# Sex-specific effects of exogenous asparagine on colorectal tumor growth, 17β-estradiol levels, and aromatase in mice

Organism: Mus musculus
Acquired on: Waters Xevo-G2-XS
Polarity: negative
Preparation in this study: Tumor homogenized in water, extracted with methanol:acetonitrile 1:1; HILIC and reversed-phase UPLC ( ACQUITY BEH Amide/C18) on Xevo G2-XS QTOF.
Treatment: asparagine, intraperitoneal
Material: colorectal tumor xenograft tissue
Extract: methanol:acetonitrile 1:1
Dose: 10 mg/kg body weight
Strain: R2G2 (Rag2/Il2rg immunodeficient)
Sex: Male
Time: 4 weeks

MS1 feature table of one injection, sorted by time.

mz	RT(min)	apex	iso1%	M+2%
884.588	0.71	1.1e4	44	-
400.180	0.71	1.6e4	-	-
834.571	0.71	1.4e4	40	-
819.519	0.72	3.7e6	62	-
817.504	0.72	2.9e6	54	-
199.170	0.72	1.7e6	12	1
819.811	0.72	1.6e5	4	6
817.796	0.72	1.1e5	-	-
820.039	0.72	5.3e4	-	-
818.020	0.72	3.7e4	-	-
199.423	0.72	2.9e4	-	-
795.518	0.72	1.6e6	36	-
793.504	0.72	1.5e6	39	-
797.532	0.72	8.5e5	34	-
791.486	0.72	4.4e5	36	-
799.548	0.72	3.5e5	30	-
197.155	0.72	1.7e5	11	-
815.486	0.72	5.3e4	37	-
277.480	0.72	4.2e4	-	-
793.789	0.72	3.3e4	-	-
795.804	0.72	2.7e4	-	-
806.546	0.72	2.0e4	45	-
205.158	0.72	2.0e4	15	-
773.535	0.73	3.2e6	48	-
771.520	0.73	2.8e6	47	-
277.180	0.73	1.6e6	19	-
778.516	0.73	7.8e5	33	11
777.505	0.73	1.2e5	-	-
801.563	0.73	1.2e5	32	10
767.487	0.73	1.2e5	37	-
773.815	0.73	1.2e5	11	-
771.800	0.73	1.1e5	7	-
769.782	0.73	4.5e4	-	-
774.037	0.73	4.3e4	35	-
772.022	0.73	4.3e4	21	-
485.339	0.73	4.0e4	25	-
765.471	0.73	2.1e4	42	-
772.170	0.73	1.9e4	-	-
775.198	0.73	1.9e4	-	-
773.183	0.73	1.6e4	-	-
